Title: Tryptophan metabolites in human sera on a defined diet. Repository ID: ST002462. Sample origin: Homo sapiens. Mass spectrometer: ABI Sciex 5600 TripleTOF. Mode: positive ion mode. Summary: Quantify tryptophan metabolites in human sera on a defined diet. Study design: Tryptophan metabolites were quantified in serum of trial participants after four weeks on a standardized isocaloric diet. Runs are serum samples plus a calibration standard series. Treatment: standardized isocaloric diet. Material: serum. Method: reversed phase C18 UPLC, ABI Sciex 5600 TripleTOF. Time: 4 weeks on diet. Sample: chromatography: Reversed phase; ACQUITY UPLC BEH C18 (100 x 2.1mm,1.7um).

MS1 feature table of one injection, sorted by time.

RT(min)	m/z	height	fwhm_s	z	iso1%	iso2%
8.86	161.028	1.9e2	28	-	-	-
8.86	133.940	1.9e2	11	-	-	-
8.86	141.000	1.8e2	30	-	-	-
8.86	90.954	1.3e2	23	-	-	-
8.86	95.093	1.2e2	46	-	-	-
8.86	140.000	1.1e2	37	-	-	-
8.86	183.121	1.0e2	9	-	-	-
8.86	223.931	9.3e1	69	-	-	-
8.86	111.975	8.6e1	32	-	-	-
8.86	74.942	8.1e1	23	-	-	-
8.86	104.079	7.6e1	51	-	-	-
8.86	139.056	7.3e1	18	-	-	-
8.86	196.119	7.0e1	21	-	-	-
8.86	111.089	6.6e1	32	-	-	-
8.86	157.141	6.2e1	23	-	-	-
8.86	132.114	5.7e1	28	-	-	-
8.86	211.119	5.4e1	30	-	-	-
8.89	61.011	8.8e1	46	-	-	-
8.89	133.112	6.5e1	32	-	-	-
8.89	170.112	4.8e1	18	-	-	-
8.93	220.136	2.9e2	74	-	-	-
8.93	261.160	2.6e2	30	-	-	-
8.93	101.973	2.5e2	11	-	-	-
8.93	305.192	2.0e2	23	-	-	-
8.93	370.398	2.0e2	18	-	-	-
8.93	153.141	1.8e2	21	-	-	-
8.93	116.985	1.7e2	18	-	-	-
8.93	234.008	1.7e2	11	-	-	-
8.93	270.311	1.6e2	18	-	-	-
8.93	179.124	1.4e2	21	-	-	-
8.93	241.132	1.4e2	32	-	-	-
8.93	191.125	1.3e2	48	-	-	-
8.93	143.096	1.3e2	18	-	-	-
8.93	172.995	1.3e2	16	-	-	-
8.93	115.953	1.3e2	18	-	-	-
8.93	115.097	1.3e2	23	-	-	-
8.93	129.081	1.3e2	55	-	-	-
8.93	137.075	1.2e2	39	-	-	-
8.93	153.069	1.1e2	23	-	-	-
8.93	181.949	1.1e2	51	-	-	-
8.93	182.980	9.9e1	46	-	-	-
8.93	175.057	9.7e1	18	-	-	-
8.93	135.056	9.4e1	30	-	-	-
8.93	91.512	9.3e1	18	-	-	-
8.93	100.940	8.1e1	30	-	-	-
8.93	134.083	8.1e1	62	-	-	-
8.93	82.021	8.0e1	7	-	-	-
8.93	160.113	7.4e1	14	-	-	-
8.93	255.151	7.0e1	18	-	-	-
8.97	143.972	2.6e2	71	-	-	-
8.97	67.033	7.8e1	25	-	-	-
8.97	112.086	5.4e1	18	-	-	-
8.97	139.089	4.3e1	12	-	-	-
9.01	99.977	3.5e2	39	-	-	-
9.01	285.163	2.8e2	23	-	-	-
9.01	194.137	2.5e2	62	-	-	-
9.01	209.101	2.1e2	23	-	-	-
9.01	311.182	2.0e2	16	-	-	-
9.01	94.973	1.9e2	51	-	-	-
9.01	241.278	1.9e2	55	-	-	-
9.01	172.010	1.9e2	14	-	-	-
9.01	250.139	1.7e2	16	-	-	-
9.01	383.341	1.6e2	32	-	-	-
9.01	199.115	1.6e2	46	-	-	-
9.01	239.266	1.4e2	14	-	-	-
9.01	167.123	1.2e2	41	-	-	-
9.01	113.115	1.1e2	18	-	-	-
9.01	175.129	1.0e2	32	-	-	-
9.01	135.129	1.0e2	34	-	-	-
9.01	197.100	1.0e2	9	-	-	-
9.01	187.977	1.0e2	14	-	-	-
9.01	81.943	1.0e2	62	-	-	-
9.01	138.000	9.3e1	53	-	-	-
9.01	151.090	9.0e1	11	-	-	-
9.01	115.084	9.0e1	21	-	-	-
9.01	120.091	8.6e1	9	-	-	-
9.01	138.141	8.6e1	25	-	-	-
9.01	143.049	7.5e1	9	-	-	-
9.01	133.040	6.7e1	23	-	-	-
9.01	121.039	5.7e1	28	-	-	-
9.01	116.081	4.5e1	21	-	-	-
9.01	75.951	3.6e1	23	-	-	-
9.05	183.157	3.0e2	18	-	-	-
9.05	165.145	1.6e2	16	-	-	-
9.05	144.009	6.6e1	51	-	-	-
9.05	173.149	4.1e1	14	-	-	-
9.09	253.169	2.4e2	30	-	-	-
9.09	413.313	1.8e2	7	-	-	-
9.09	87.950	1.1e2	32	-	-	-
9.09	169.140	9.5e1	51	-	-	-
9.09	165.107	9.1e1	28	-	-	-
9.09	196.932	8.1e1	14	-	-	-
9.09	141.083	7.4e1	18	-	-	-
9.12	235.195	1.6e2	34	-	-	-
9.12	353.361	1.1e2	18	-	-	-
9.12	331.251	8.0e1	23	-	-	-
9.12	239.155	7.2e1	21	-	-	-
9.12	127.087	6.0e1	28	-	-	-
9.16	341.132	3.4e2	16	-	-	-
9.16	150.142	3.3e2	9	-	-	-
9.16	97.974	2.4e2	32	-	-	-
9.16	218.953	2.3e2	18	-	-	-
9.16	145.968	2.1e2	12	-	-	-
9.16	195.139	2.1e2	16	-	-	-
9.16	251.155	2.1e2	11	-	-	-
9.16	355.149	1.9e2	21	-	-	-
9.16	151.127	1.9e2	16	-	-	-
9.16	138.992	1.9e2	46	-	-	-
9.16	110.070	1.7e2	12	-	-	-
9.16	111.092	1.6e2	18	-	-	-
9.16	111.054	1.6e2	16	-	-	-
9.16	155.096	1.6e2	25	-	-	-
9.16	123.092	1.5e2	12	-	-	-
9.16	84.050	1.5e2	21	-	-	-
9.16	128.981	1.4e2	21	-	-	-
9.16	211.154	1.3e2	16	-	-	-
9.16	110.969	1.2e2	60	-	-	-
9.16	118.948	1.2e2	28	-	-	-
9.16	237.175	1.2e2	23	-	-	-
9.16	144.116	1.1e2	18	-	-	-
9.16	156.120	8.6e1	18	-	-	-
9.16	93.077	8.5e1	18	-	-	-
9.16	395.378	7.5e1	16	-	-	-
9.16	137.108	7.1e1	67	-	-	-
9.16	82.019	6.8e1	21	-	-	-
9.16	143.048	6.0e1	23	-	-	-
9.16	72.085	4.3e1	21	-	-	-
9.20	119.097	1.1e2	48	-	-	-
9.20	83.945	5.0e1	41	-	-	-
9.24	336.168	1.9e2	30	-	-	-
9.24	327.115	1.6e2	16	-	-	-
9.24	188.076	1.4e2	14	-	-	-
9.24	255.261	1.4e2	16	-	-	-
9.24	237.137	1.3e2	23	-	-	-
9.24	262.887	9.7e1	23	-	-	-
9.24	115.949	6.8e1	23	-	-	-
9.24	141.106	6.6e1	30	-	-	-
9.28	220.205	1.2e2	60	-	-	-
9.28	185.133	1.1e2	14	-	-	-
9.28	226.204	1.1e2	9	-	-	-
9.28	136.125	1.1e2	74	-	-	-
9.28	302.177	9.8e1	23	-	-	-
9.28	167.090	9.0e1	28	-	-	-
9.28	201.095	8.9e1	14	-	-	-
9.28	158.018	8.0e1	46	-	-	-
9.28	154.102	6.8e1	34	-	-	-
9.28	271.145	5.5e1	16	-	-	-
9.28	97.072	4.0e1	21	-	-	-
9.28	150.042	3.5e1	25	-	-	-
9.32	279.190	2.8e2	21	-	-	-
9.32	124.098	2.8e2	55	-	-	-
9.32	215.149	2.7e2	32	-	-	-
9.32	313.181	2.5e2	18	-	-	-
9.32	208.966	2.4e2	71	-	-	-
9.32	236.965	2.2e2	41	-	-	-
9.32	229.170	2.2e2	18	-	-	-
9.32	231.202	2.1e2	11	-	-	-
9.32	108.090	1.9e2	55	-	-	-
9.32	142.979	1.9e2	48	-	-	-
9.32	393.342	1.9e2	28	-	-	-
9.32	203.074	1.9e2	62	-	-	-
9.32	157.983	1.8e2	53	-	-	-
9.32	371.145	1.8e2	21	-	-	-
9.32	275.190	1.8e2	7	-	-	-
9.32	141.003	1.7e2	11	-	-	-
9.32	158.097	1.7e2	11	-	-	-
9.32	197.934	1.5e2	23	-	-	-
9.32	97.963	1.4e2	23	-	-	-
9.32	125.107	1.4e2	18	-	-	-
9.32	184.904	1.2e2	11	-	-	-
9.32	253.131	1.2e2	23	-	-	-
9.32	147.129	1.2e2	53	-	-	-
9.32	215.112	1.2e2	23	-	-	-
9.32	213.172	1.1e2	37	-	-	-
9.32	280.128	1.1e2	23	-	-	-
9.32	267.189	1.1e2	11	-	-	-
9.32	175.994	1.0e2	48	-	-	-
9.32	99.957	1.0e2	51	-	-	-
9.32	221.177	9.6e1	18	-	-	-
9.32	309.200	8.9e1	11	-	-	-
9.32	124.050	8.8e1	28	-	-	-
9.32	109.074	8.2e1	9	-	-	-
9.32	166.102	7.9e1	21	-	-	-
9.32	98.992	7.9e1	71	-	-	-
9.32	176.989	7.6e1	41	-	-	-
9.32	281.163	6.3e1	34	-	-	-
9.32	303.920	6.3e1	14	-	-	-
9.32	144.995	6.0e1	14	-	-	-
9.32	86.066	6.0e1	62	-	-	-
9.32	121.074	5.5e1	14	-	-	-
9.32	113.142	4.5e1	18	-	-	-
9.35	69.998	2.1e2	11	-	-	-
9.35	56.052	1.9e2	14	-	-	-
9.35	85.001	8.6e1	57	-	-	-
9.39	145.062	9.7e1	23	-	-	-
9.39	98.068	4.2e1	23	-	-	-
9.43	209.138	2.4e2	11	-	-	-
9.43	300.179	1.2e2	23	-	-	-
9.43	234.005	1.1e2	25	-	-	-
9.43	158.134	7.6e1	44	-	-	-
